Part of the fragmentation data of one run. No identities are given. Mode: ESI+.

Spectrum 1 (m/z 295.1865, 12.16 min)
165.1348:25 183.0065:422 232.8824:999 233.9142:48 238.2354:29 251.0999:80 252.1800:21 253.2949:22 258.9706:21 263.1095:125 264.1182:32 265.1167:96 266.2345:43 267.2366:28 277.2580:221 278.3166:21 279.3001:36 280.2163:33

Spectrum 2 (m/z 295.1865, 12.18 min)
183.0193:323 218.9709:35 231.2781:23 232.8897:999 233.9843:83 249.2256:35 250.8091:126 252.1103:36 253.2234:21 262.2742:29 263.2641:100 264.2947:33 265.1292:111 266.0129:20 267.2253:32 277.2642:165 280.2260:25

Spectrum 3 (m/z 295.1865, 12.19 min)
183.0719:301 218.9001:30 232.8954:999 234.0256:46 235.1901:33 237.2221:37 238.2657:50 245.2880:48 249.2469:25 250.3115:34 251.0227:57 259.0321:34 263.2657:133 264.1945:33 265.1315:71 267.2903:46 277.3011:140 280.1934:26

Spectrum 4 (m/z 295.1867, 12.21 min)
183.0512:206 219.0456:37 232.8657:999 234.0118:59 251.0175:52 254.3054:20 263.2497:91 264.1531:33 265.1072:84 267.3283:32 277.3336:164 279.3064:25

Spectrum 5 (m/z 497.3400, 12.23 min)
258.2614:31 419.3843:24 479.5008:999 480.2352:52

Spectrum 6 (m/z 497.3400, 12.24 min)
185.1877:43 478.6894:999 479.5811:649

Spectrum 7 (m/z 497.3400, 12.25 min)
184.0771:282 185.0530:25 478.5657:999 479.3830:290

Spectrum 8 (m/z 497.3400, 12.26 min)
184.0952:274 185.1075:28 478.5768:999 479.3560:284

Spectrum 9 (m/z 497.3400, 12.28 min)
184.1048:999 185.1120:83 258.2128:21 479.4080:744

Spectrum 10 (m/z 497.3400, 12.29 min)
184.1000:301 185.0797:26 478.5858:999 479.3368:261

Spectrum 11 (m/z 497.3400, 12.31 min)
184.0945:999 185.0668:84 479.4090:785

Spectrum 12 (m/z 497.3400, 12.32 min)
185.0807:100 479.3726:999

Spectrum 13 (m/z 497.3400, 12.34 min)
184.0783:999 185.0706:96 479.3882:979 480.0086:37

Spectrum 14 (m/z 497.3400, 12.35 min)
184.0834:999 185.0360:78 479.3858:737 480.1094:33

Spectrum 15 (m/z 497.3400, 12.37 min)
185.1028:32 478.6678:999 479.4335:371

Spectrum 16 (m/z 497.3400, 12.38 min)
184.0880:999 185.0682:78 479.4098:719

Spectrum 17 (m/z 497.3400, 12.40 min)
185.0907:24 478.6578:999 479.4093:237

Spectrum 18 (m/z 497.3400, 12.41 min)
184.0594:511 185.0149:62 478.4020:999 479.3265:747 479.9767:31

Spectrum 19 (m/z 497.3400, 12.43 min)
184.0714:527 185.0667:72 478.3711:999 479.3266:714 479.9706:30

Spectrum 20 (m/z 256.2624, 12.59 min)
79.0868:127 81.1099:322 83.1158:533 89.0658:40 97.1292:711 114.1452:222 125.1638:200 149.1683:236 163.1130:80 186.2406:999 200.2091:815 214.2621:519 224.1909:38 225.2375:104 226.2634:77 227.0874:63 228.2893:182 239.2736:107

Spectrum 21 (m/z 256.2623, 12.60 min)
74.0744:47 81.1017:53 88.0984:999 93.0980:44 97.1314:98 100.1151:69 102.1315:961 107.1235:51 111.1532:63 116.1037:409 130.1337:180 144.1628:147 149.1246:37 172.1962:121 186.1949:140 214.2501:100 219.2530:25 226.2528:20

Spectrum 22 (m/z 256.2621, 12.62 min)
74.0636:58 79.0824:26 81.0861:42 88.0806:999 95.1008:55 102.1049:938 111.1279:57 114.1432:31 116.1165:453 130.1570:179 135.1570:49 139.1644:24 144.1674:182 158.1291:160 172.1598:115 186.1723:161 200.1516:148 214.2138:109

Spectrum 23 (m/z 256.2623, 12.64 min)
81.0336:54 88.0873:999 93.0821:33 100.1352:77 102.1076:995 107.1171:52 116.1259:460 121.1624:45 130.1519:219 135.1157:45 158.1703:157 163.2002:30 172.1644:140 186.1813:171 200.2544:121 214.2257:88 226.1404:25 228.2864:28

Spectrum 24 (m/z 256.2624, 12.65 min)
86.1024:31 88.1171:936 102.1293:999 111.1003:43 121.1015:42 130.1621:211 135.1490:34 139.1465:23 144.1827:140 158.1729:158 172.1747:157 186.1948:136 200.1570:103 214.2489:105 219.2602:25 226.2346:31

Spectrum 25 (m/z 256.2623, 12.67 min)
81.0714:61 85.0819:88 88.1076:999 95.1187:80 100.0931:81 102.1152:935 107.0976:51 116.1332:432 121.1112:49 130.1400:227 135.1142:63 144.0968:157 158.1411:126 186.2007:147 200.1991:148 214.2630:109 219.2026:33 226.1558:31

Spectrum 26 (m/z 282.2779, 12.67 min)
95.1322:55 121.1396:37 128.1440:38 135.1604:68 142.1554:35 149.1141:105 151.1648:45 156.1314:36 163.1935:80 170.1889:38 177.1847:62 184.1689:41 191.2148:53 198.1622:40 212.2309:41 226.2182:40 247.2979:790 265.2966:999

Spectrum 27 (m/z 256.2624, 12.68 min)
81.0178:53 83.0957:77 86.0723:39 88.1047:898 95.1125:51 100.0879:91 102.1095:999 109.1038:45 111.1260:64 116.0971:440 121.0814:52 135.1627:39 144.1049:103 158.1711:126 172.1502:148 200.1582:100 214.2042:82 226.2257:45

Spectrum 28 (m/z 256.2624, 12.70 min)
74.0940:44 79.1149:24 83.0984:71 95.1248:80 100.1329:72 102.1238:999 109.1152:48 114.1415:27 125.0912:22 144.1616:148 149.1329:34 158.1532:208 163.1885:31 172.2166:155 186.1982:210 214.2081:89 238.2945:33 241.2935:31

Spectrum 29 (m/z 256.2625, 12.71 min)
86.0848:41 88.0872:999 100.0835:70 102.1336:900 111.1448:47 114.1192:31 116.1015:392 130.1154:203 153.1707:21 158.1289:133 172.1556:158 186.2047:127 200.2062:134 214.2334:93 219.2749:29 227.2120:27

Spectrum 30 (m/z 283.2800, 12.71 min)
95.1341:51 109.1417:45 111.1380:55 114.1284:41 128.1379:47 135.1371:57 142.1738:42 149.1740:71 150.1504:67 156.1888:40 163.1702:53 164.1456:57 177.1758:37 178.1455:38 213.2051:44 248.3111:810 266.3001:999 266.9324:48

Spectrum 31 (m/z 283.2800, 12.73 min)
95.1152:68 109.1359:55 111.1266:62 128.1436:45 135.1530:68 142.1637:44 149.0997:67 150.1358:58 163.1557:69 170.1642:42 177.1692:44 178.1774:45 184.1692:43 192.1600:45 247.2995:350 248.2922:816 265.2965:446 266.2702:999

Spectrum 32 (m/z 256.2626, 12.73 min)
81.0972:54 83.1067:78 85.0884:82 88.0941:988 95.1240:65 97.0985:140 100.0569:95 102.0820:999 107.1246:43 116.0974:430 130.0813:190 135.1047:50 144.0988:162 158.1552:155 186.1717:162 200.2010:133 214.2209:80 226.1927:49

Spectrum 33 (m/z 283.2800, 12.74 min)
95.1306:43 111.1519:49 123.1640:29 125.1106:30 128.1596:37 135.1502:53 149.1523:47 150.1380:38 163.1808:46 164.2038:55 170.1810:32 177.1974:37 178.1408:38 184.2325:44 199.2396:33 227.2448:35 248.3143:779 266.3123:999

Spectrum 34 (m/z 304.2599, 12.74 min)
203.1878:999 229.0036:762 237.2155:319 245.1641:751 246.3107:338 247.2094:960 259.2107:481 260.2887:624 261.2002:359 262.1518:303 272.2791:809 273.3068:895 275.1310:639 277.2403:410 299.3333:322 300.3067:469 301.3094:614 302.2948:398

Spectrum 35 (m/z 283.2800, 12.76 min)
97.1341:73 109.1398:64 128.1273:42 135.1405:82 136.1326:55 137.1578:46 142.1379:44 149.1273:71 163.1616:83 164.1733:68 177.1615:46 178.1806:60 184.1623:41 191.2164:45 213.2104:46 247.3096:372 248.2689:999 265.3210:429

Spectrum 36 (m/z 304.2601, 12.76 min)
163.0125:488 201.1873:448 203.1393:781 228.9705:999 233.2408:408 243.0959:535 247.2403:906 248.2213:527 257.2713:427 259.2319:794 260.2659:618 261.2321:427 272.2275:748 273.2159:507 275.1740:531 285.3443:480 300.2843:601 301.3554:569

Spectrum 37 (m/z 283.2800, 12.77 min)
114.1422:36 128.1317:46 135.1604:64 136.1521:37 142.1641:38 149.1563:71 150.1657:54 156.1678:31 163.1748:51 164.1451:63 167.1760:31 170.1980:34 171.1547:30 177.1712:41 184.1787:37 192.1843:34 198.1844:30 266.3309:999

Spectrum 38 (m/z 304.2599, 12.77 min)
203.1309:762 204.1795:408 205.0661:350 207.1620:616 219.1813:587 229.0369:835 233.1776:481 243.0568:327 247.2031:999 249.2216:374 258.2446:575 259.3036:761 261.2547:454 275.2412:495 285.3343:372 286.2271:360 300.2900:587 301.3500:532

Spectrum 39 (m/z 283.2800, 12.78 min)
125.1656:513 128.1555:510 135.1732:749 142.1875:682 149.1875:961 152.2005:509 153.1598:403 156.1934:632 157.1582:360 163.2060:886 164.2095:999 178.2020:739 191.2083:454 192.2392:586 198.2287:446 199.2083:569 213.2531:599 224.2849:387

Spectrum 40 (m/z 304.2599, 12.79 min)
175.1853:199 202.2231:235 203.2462:236 205.2262:340 221.2163:280 228.9503:630 231.2633:244 233.0215:508 234.1978:198 242.9809:198 245.1400:244 247.2549:999 248.2349:295 259.3198:677 260.2995:435 261.3073:487 300.3020:192 301.3432:409

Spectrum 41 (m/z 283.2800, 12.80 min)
109.1399:45 125.1550:30 128.1621:44 135.1540:56 136.1447:45 137.1743:31 139.1637:30 142.1749:35 150.1832:46 163.1902:57 164.1619:57 170.1008:31 177.1450:38 178.2202:34 192.2069:38 198.2118:31 199.1940:30 266.3268:999

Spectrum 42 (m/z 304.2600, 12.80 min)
149.1793:354 175.0780:323 191.1798:320 203.1364:623 206.0625:301 221.2572:347 228.9939:593 233.1476:999 242.9862:302 245.1821:423 246.2483:564 247.2297:864 258.2760:533 260.2913:381 261.1754:473 275.3226:323 299.2892:425 301.3500:447

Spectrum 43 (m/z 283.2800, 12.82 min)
97.0955:45 111.1298:49 123.1346:33 128.1418:39 135.1563:40 136.1633:41 142.1508:42 149.1263:45 150.1527:52 163.1495:48 177.1761:35 178.1767:48 184.1836:36 227.2849:34 247.3034:160 248.2975:851 265.3155:215 266.3156:999

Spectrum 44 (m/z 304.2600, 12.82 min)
151.0849:261 189.1276:287 203.2531:536 207.1565:432 229.1054:539 234.2822:409 245.2048:286 247.1584:999 248.1347:283 258.2347:288 259.2625:350 260.2229:285 261.2090:342 272.2477:305 275.3232:322 299.3279:250 300.3430:389 301.2662:350

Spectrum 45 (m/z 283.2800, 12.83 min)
97.1360:49 109.1366:36 128.1678:36 135.1442:49 136.1413:31 137.1677:28 150.1797:56 157.1689:28 163.1905:53 164.1400:47 170.2194:32 178.1866:41 184.2022:31 192.1960:31 199.1648:32 247.3043:191 248.2950:775 266.3243:999

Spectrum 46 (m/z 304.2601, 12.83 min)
163.1862:337 175.2108:378 202.1612:315 203.1431:436 205.1891:417 219.2106:353 228.9779:713 233.2125:349 247.1713:999 248.1689:444 259.2859:607 260.2663:325 261.2580:601 272.1957:416 273.1728:373 284.9454:327 299.3542:297 301.2293:515

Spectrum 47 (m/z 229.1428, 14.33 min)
83.1152:43 111.1419:78 129.1008:365 141.1359:46 147.0610:467 173.1157:22 185.0809:26 186.1880:22 187.1801:36 193.1295:123 197.0369:73 199.0620:60 201.0975:28 211.1488:999

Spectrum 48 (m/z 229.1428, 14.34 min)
111.1254:72 129.1007:355 141.1059:46 147.1122:462 183.0961:25 185.1245:27 187.1764:43 193.1626:110 197.0965:82 199.0586:77 201.1454:29 211.1361:999

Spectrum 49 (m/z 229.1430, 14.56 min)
111.1317:82 129.1007:365 141.1557:43 147.1103:485 183.1278:22 185.0567:25 187.2338:42 193.1404:119 197.0256:87 199.0953:63 211.1525:999

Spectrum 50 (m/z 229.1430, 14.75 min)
83.0997:49 101.1334:28 111.1064:74 129.1006:373 141.1100:34 147.0573:472 173.1721:23 185.0695:22 187.1534:48 193.1327:122 197.0576:84 198.9414:58 201.0268:24 211.1141:999

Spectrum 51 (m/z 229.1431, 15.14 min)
101.0857:28 111.0829:72 129.1031:360 141.1039:38 147.0643:447 185.0679:22 187.1724:23 193.0775:111 197.0121:77 198.9612:37 201.1085:24 211.1566:999

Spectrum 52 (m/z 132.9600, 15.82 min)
86.9937:110 88.0592:30 88.9800:999 89.9681:35 101.0052:405 105.0392:36

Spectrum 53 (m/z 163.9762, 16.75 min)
118.0089:172 119.0380:26 131.9305:999 133.0237:32 133.9533:487 135.1065:35 136.0874:24 149.9692:24

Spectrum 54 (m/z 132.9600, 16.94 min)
87.0601:103 88.1238:21 88.9932:999 90.0603:26 101.0701:239 105.1332:45

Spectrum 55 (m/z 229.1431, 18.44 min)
83.1154:52 101.1190:24 111.0624:74 129.1007:366 141.1001:46 147.0856:469 193.0972:117 197.0247:59 198.9817:22 211.1432:999

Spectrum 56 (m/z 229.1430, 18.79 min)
111.0917:61 129.1031:360 147.0752:471 193.1279:115 197.0466:49 211.1478:999

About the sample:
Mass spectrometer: LTQ Orbitrap Velos (Thermo Scientific)
Preparation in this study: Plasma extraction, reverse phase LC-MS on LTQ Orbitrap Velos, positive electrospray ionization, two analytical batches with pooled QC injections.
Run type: pooled QC
Study: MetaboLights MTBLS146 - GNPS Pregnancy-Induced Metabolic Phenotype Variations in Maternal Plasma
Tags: Homo sapiens
Accession: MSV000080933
